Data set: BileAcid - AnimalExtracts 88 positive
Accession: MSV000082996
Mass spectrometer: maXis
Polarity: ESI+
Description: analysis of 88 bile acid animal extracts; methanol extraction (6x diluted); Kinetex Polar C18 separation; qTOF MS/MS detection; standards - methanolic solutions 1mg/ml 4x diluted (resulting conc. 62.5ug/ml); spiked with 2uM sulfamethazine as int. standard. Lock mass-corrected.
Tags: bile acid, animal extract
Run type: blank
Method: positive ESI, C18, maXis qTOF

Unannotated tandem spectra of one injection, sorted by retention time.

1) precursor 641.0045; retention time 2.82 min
MZ	relative abundance
455.9902	4
582.0258	11
602.0240	100
603.0298	20
604.0251	4
641.0002	5

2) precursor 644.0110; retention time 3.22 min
MZ	relative abundance
294.9503	5
393.9702	6
434.0042	5
455.9878	5
464.8305	4
518.0061	8
538.0153	9
540.0047	5
561.9958	9
582.0251	15
602.0231	84
603.0267	6
637.9855	6
644.0122	100

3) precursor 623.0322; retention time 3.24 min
MZ	relative abundance
289.9438	5
331.9537	11
351.9592	7
393.9701	22
413.9762	15
415.9715	14
455.9876	18
457.9829	6
475.9929	21
477.9894	36
540.0059	100
541.0073	12
558.0164	33
623.0321	99

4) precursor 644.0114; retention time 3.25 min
MZ	relative abundance
143.0253	7
287.9467	8
393.9690	6
468.0067	6
484.9426	5
518.0115	10
520.0031	8
540.0042	6
582.0269	7
602.0234	100
603.0237	20
637.9738	10
641.0069	11
644.0100	98

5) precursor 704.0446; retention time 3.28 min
MZ	relative abundance
538.0103	6
582.0256	16
602.0264	46
622.0402	6
642.9957	5
644.0097	100
645.0193	17
685.9965	10

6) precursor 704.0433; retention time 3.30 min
MZ	relative abundance
544.9014	4
602.0267	13
622.0317	6
644.0146	100
645.0119	14

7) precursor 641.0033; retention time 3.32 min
MZ	relative abundance
477.9807	5
517.9995	4
538.0032	4
540.0225	5
562.0043	7
582.0211	10
602.0217	100
603.0245	13
604.0247	7
641.0051	7

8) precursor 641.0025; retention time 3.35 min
MZ	relative abundance
371.9744	4
393.9701	4
435.9787	4
518.0146	5
540.0102	10
582.0176	11
602.0227	100
603.0214	20
637.9611	4
641.0005	15

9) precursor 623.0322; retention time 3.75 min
MZ	relative abundance
289.9427	6
331.9545	11
351.9611	8
393.9706	20
413.9769	14
415.9725	12
455.9874	18
457.9818	6
475.9945	20
477.9895	37
540.0062	95
541.0089	10
558.0159	33
623.0323	100

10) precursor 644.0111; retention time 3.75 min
MZ	relative abundance
160.9255	7
248.9785	5
250.9289	6
455.9795	12
475.9941	8
518.0093	10
562.0167	8
582.0123	9
582.0629	5
602.0237	96
603.0189	17
604.0328	6
637.9753	10
644.0076	100

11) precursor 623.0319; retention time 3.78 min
MZ	relative abundance
289.9432	5
331.9530	11
351.9608	8
393.9706	19
413.9769	14
415.9731	13
455.9874	19
457.9831	6
475.9937	22
477.9891	34
540.0065	93
541.0089	11
558.0171	30
623.0320	100

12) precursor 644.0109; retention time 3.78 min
MZ	relative abundance
123.0138	5
269.9966	9
308.8632	5
332.9509	5
435.9885	7
538.0047	5
582.0092	15
602.0223	100
603.0225	15
604.0187	14
637.9736	8
639.9893	5
640.9946	5
644.0121	72

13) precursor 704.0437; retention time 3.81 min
MZ	relative abundance
416.0151	4
582.0142	8
602.0215	15
644.0091	100
645.0107	11

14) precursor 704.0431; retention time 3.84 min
MZ	relative abundance
309.9928	4
538.0163	4
602.0270	14
622.0250	5
644.0101	100
645.0090	10
685.9678	7

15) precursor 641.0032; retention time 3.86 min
MZ	relative abundance
102.0571	4
393.9575	4
413.9865	4
540.0079	9
582.0181	11
583.0128	4
602.0223	100
603.0167	20
622.0231	4
641.0058	10

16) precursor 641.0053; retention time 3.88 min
MZ	relative abundance
477.9859	4
519.9901	4
540.0114	7
582.0236	12
602.0239	100
603.0229	9
637.9693	5
640.9965	12

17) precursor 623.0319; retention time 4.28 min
MZ	relative abundance
289.9427	6
331.9536	11
351.9608	8
393.9706	19
413.9772	12
415.9717	12
455.9879	17
457.9828	7
475.9939	22
477.9897	37
540.0061	94
541.0084	10
558.0169	30
623.0315	100

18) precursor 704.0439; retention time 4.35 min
MZ	relative abundance
344.0373	5
582.0187	6
602.0266	18
644.0137	100
645.0194	8
646.0229	6

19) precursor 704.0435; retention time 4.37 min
MZ	relative abundance
159.0140	6
168.0088	5
378.8270	5
435.9734	6
462.0061	5
582.0121	5
602.0237	9
602.1945	5
622.0273	12
641.5066	5
644.0115	100
645.0106	22
685.9711	5

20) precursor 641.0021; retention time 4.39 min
MZ	relative abundance
225.1206	5
318.9556	4
455.9986	7
519.0059	5
540.0037	7
551.2558	5
582.0093	8
602.0215	100
603.0245	17
641.0086	5

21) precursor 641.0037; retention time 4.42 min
MZ	relative abundance
95.0879	7
188.1091	5
378.0641	6
518.0140	5
538.0187	5
540.0023	6
582.0123	7
602.0243	100
603.0302	16
604.0283	5
605.2947	5
641.0019	10

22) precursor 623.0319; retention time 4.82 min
MZ	relative abundance
289.9442	6
331.9533	10
351.9604	9
393.9713	21
413.9765	14
415.9727	12
455.9888	19
457.9837	6
475.9934	22
477.9909	37
540.0065	100
541.0096	12
558.0171	33
623.0328	98

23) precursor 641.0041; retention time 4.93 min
MZ	relative abundance
161.0935	5
540.0248	7
582.0132	16
602.0204	100
603.0344	9
617.9709	6

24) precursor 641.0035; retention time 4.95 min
MZ	relative abundance
217.0369	7
225.9747	8
373.9200	8
393.9615	8
541.0010	7
602.0235	100
603.0258	18
604.0369	7
617.9520	11
637.9813	7

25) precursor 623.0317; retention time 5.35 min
MZ	relative abundance
289.9438	6
331.9541	10
351.9602	7
393.9704	19
413.9762	14
415.9730	13
455.9865	18
457.9849	7
475.9940	22
477.9891	36
540.0058	93
541.0096	10
558.0170	33
623.0314	100

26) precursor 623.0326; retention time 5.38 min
MZ	relative abundance
289.9425	6
331.9541	10
351.9588	6
393.9707	20
413.9759	13
415.9721	16
455.9870	20
457.9830	5
475.9939	22
477.9892	39
540.0057	100
541.0094	12
558.0173	33
623.0321	100

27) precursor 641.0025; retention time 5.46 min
MZ	relative abundance
133.0831	14
260.9968	12
456.0220	13
517.9986	20
540.0131	30
577.0241	12
582.0233	24
602.0242	100
603.0397	13

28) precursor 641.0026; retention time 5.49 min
MZ	relative abundance
126.9482	14
209.9668	14
234.9510	14
291.9137	15
539.0143	15
540.0057	20
554.0063	17
602.0189	100

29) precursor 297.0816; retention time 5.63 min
MZ	relative abundance
225.0436	60
226.0302	7
227.0189	10
229.0037	7
248.9869	16
265.0168	23
267.0018	36
267.9990	12
281.0516	26
282.0514	11
282.2819	19
283.0314	100
284.0322	40
285.0276	31

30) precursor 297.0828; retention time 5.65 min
MZ	relative abundance
225.0455	22
227.0386	7
243.0526	9
248.9928	8
265.0157	12
267.0000	41
268.0000	24
268.9996	9
281.0533	17
283.0306	100
284.0275	32
285.0283	11

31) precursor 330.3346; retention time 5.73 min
MZ	relative abundance
106.0908	5
210.9167	5
215.1100	5
223.0653	8
225.0449	12
311.3352	5
312.3305	16
330.3367	100

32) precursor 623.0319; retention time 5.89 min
MZ	relative abundance
289.9431	6
331.9546	10
351.9603	9
393.9715	21
413.9771	13
415.9729	12
455.9869	20
457.9853	5
475.9937	20
477.9896	34
540.0058	97
541.0103	12
558.0167	32
623.0320	100

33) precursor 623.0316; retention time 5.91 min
MZ	relative abundance
289.9424	7
331.9535	10
351.9607	8
393.9712	22
413.9777	14
415.9717	14
455.9887	19
457.9833	6
475.9933	20
477.9900	36
540.0059	99
541.0098	14
558.0162	33
623.0322	100

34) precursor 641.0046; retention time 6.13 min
MZ	relative abundance
157.0892	32
176.0621	31
287.0085	36
442.9069	31
479.9860	38
487.1494	33
602.0310	100
603.0452	46
622.0269	39

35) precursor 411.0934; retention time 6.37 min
MZ	relative abundance
104.9797	4
215.0076	5
225.0625	8
226.0387	12
227.0414	9
301.0660	4
303.0513	6
411.0925	100

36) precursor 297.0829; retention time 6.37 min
MZ	relative abundance
191.1119	7
209.0099	10
225.0428	51
227.0389	11
265.0138	21
266.0219	13
266.9991	56
267.9976	18
268.9994	9
281.0482	22
282.0514	17
283.0315	100
284.0329	27
285.0313	49

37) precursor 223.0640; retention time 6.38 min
MZ	relative abundance
132.9705	20
155.9729	18
169.0364	22
191.0045	34
192.0030	21
205.0911	15
207.0320	100
207.1109	18
209.0139	44
210.0194	33
216.9248	16

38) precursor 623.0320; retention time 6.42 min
MZ	relative abundance
289.9420	6
331.9514	10
351.9600	10
393.9694	21
413.9770	14
415.9729	13
455.9874	18
457.9827	6
475.9932	24
477.9889	36
540.0054	100
541.0084	10
558.0153	34
623.0317	93

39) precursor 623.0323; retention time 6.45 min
MZ	relative abundance
289.9440	6
331.9538	10
351.9588	8
393.9717	22
413.9775	15
415.9734	16
455.9879	21
457.9846	6
475.9937	23
477.9889	39
540.0068	97
541.0084	11
558.0170	34
623.0325	100

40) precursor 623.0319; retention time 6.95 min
MZ	relative abundance
331.9535	9
351.9614	7
353.9543	6
393.9703	19
413.9753	13
415.9729	14
455.9875	19
457.9814	6
475.9955	22
477.9898	35
540.0067	93
541.0092	13
558.0171	31
623.0331	100

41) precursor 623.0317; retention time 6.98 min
MZ	relative abundance
289.9431	7
331.9532	12
351.9597	8
393.9711	20
413.9771	13
415.9738	14
455.9889	18
457.9827	6
475.9937	21
477.9890	37
540.0060	98
541.0089	10
558.0165	32
623.0319	100

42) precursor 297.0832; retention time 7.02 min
MZ	relative abundance
225.0423	21
227.0233	5
256.2612	7
265.0183	16
266.9995	40
268.0009	17
268.9905	9
281.0493	16
283.0313	100
284.0282	20
285.0284	15

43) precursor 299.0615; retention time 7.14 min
MZ	relative abundance
225.0424	49
227.0213	8
247.0088	7
265.0226	10
266.0174	7
266.9987	45
268.0002	24
268.9986	13
281.0517	12
283.0314	100
284.0302	38
285.0259	20
286.0238	5
299.0616	85

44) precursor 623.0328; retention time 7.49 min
MZ	relative abundance
289.9425	5
331.9539	11
351.9600	7
393.9700	19
413.9762	13
415.9715	14
455.9885	21
457.9823	6
475.9934	21
477.9884	37
540.0053	92
541.0100	11
558.0157	30
623.0314	100

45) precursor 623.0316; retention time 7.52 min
MZ	relative abundance
289.9430	7
331.9538	10
351.9603	7
393.9710	21
413.9768	14
415.9722	12
455.9880	18
457.9837	6
475.9939	22
477.9901	35
540.0067	100
541.0096	13
558.0172	36
623.0320	100

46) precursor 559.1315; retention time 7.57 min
MZ	relative abundance
223.0627	5
224.0643	5
225.0430	8
225.0616	6
227.0397	8
285.0084	3
287.0108	6
299.0614	9
300.0607	4
301.0580	8
355.0621	3
357.0662	9
358.0674	5
559.1307	100

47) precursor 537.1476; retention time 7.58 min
MZ	relative abundance
223.0632	59
224.0651	15
225.0437	70
226.0432	14
266.9994	16
285.0102	89
286.0121	20
287.0084	13
299.0621	78
300.0627	20
303.0211	29
355.0700	100
356.0703	33
357.0661	18

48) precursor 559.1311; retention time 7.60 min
MZ	relative abundance
223.0639	6
224.0658	3
225.0444	7
226.0461	3
227.0391	5
285.0096	4
287.0079	6
299.0619	5
300.0636	4
301.0590	8
356.0685	3
357.0684	8
358.0681	3
559.1311	100

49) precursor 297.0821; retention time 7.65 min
MZ	relative abundance
225.0441	31
226.0459	13
257.2445	6
265.0192	11
266.9991	42
268.0001	14
268.9973	5
281.0493	7
282.0513	10
282.2757	5
283.0293	100
284.0309	26
285.0267	16
295.1613	5

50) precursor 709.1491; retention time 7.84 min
MZ	relative abundance
184.0727	12
283.0273	5
285.0064	4
351.1978	4
355.0736	14
356.0694	4
357.0657	11
360.0369	5
362.0239	5
365.2984	4
431.0903	8
432.0934	5
588.7021	4
709.1498	100

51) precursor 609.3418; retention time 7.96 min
MZ	relative abundance
167.0573	5
225.0432	5
237.2234	5
311.2962	10
324.3230	5
606.5283	5
607.3826	7
609.3395	100

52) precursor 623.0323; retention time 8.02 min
MZ	relative abundance
289.9433	6
331.9527	12
351.9607	8
393.9703	22
413.9771	13
415.9731	13
455.9877	19
457.9831	7
475.9948	23
477.9897	36
540.0058	100
541.0081	11
558.0166	31
623.0316	94

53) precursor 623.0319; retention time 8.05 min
MZ	relative abundance
289.9440	7
331.9541	12
351.9619	9
393.9705	23
413.9782	13
415.9714	14
455.9879	19
457.9840	6
475.9939	23
477.9891	37
540.0063	100
541.0078	11
558.0168	34
623.0320	95

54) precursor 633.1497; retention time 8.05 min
MZ	relative abundance
223.0638	8
224.0620	4
225.0597	5
285.0110	4
287.0068	3
299.0628	7
300.0619	5
301.0590	7
355.0697	7
356.0710	7
357.0679	16
358.0684	6
361.0268	4
633.1495	100

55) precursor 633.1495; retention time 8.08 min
MZ	relative abundance
223.0640	6
224.0639	3
225.0575	5
285.0098	4
287.0075	3
299.0620	5
300.0624	4
301.0596	6
355.0704	6
356.0709	6
357.0685	13
358.0675	5
361.0269	4
633.1494	100

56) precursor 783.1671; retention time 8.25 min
MZ	relative abundance
125.0011	9
146.9832	10
184.0750	87
185.0743	9
224.0656	10
225.0375	12
225.0758	8
299.0600	21
300.0657	8
355.0706	18
356.0672	17
357.0671	30
430.0994	8
783.1641	100

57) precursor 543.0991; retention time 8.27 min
MZ	relative abundance
167.0556	3
168.0578	2
223.0617	6
225.0512	5
226.0446	4
227.0413	4
256.2589	4
284.2897	3
299.0619	6
300.0659	5
301.0577	4
302.0675	2
420.9927	2
543.0995	100

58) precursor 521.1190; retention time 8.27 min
MZ	relative abundance
167.0563	20
207.0350	6
223.0633	36
224.0645	6
225.0427	68
226.0440	14
227.0250	6
239.0933	9
281.0504	11
299.0608	100
300.0628	28
301.0614	10
344.9753	15
418.9910	9

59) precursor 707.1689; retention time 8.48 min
MZ	relative abundance
223.0638	7
225.0587	4
285.0091	4
299.0629	7
300.0617	5
301.0596	5
355.0691	10
356.0704	8
357.0686	11
358.0709	4
359.0294	6
360.0305	4
361.0271	6
707.1694	100

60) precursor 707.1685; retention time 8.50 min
MZ	relative abundance
223.0638	6
225.0563	3
285.0112	3
299.0630	6
300.0638	4
301.0612	5
355.0713	8
356.0725	7
357.0688	10
358.0692	3
359.0293	4
360.0301	4
361.0268	6
707.1711	100
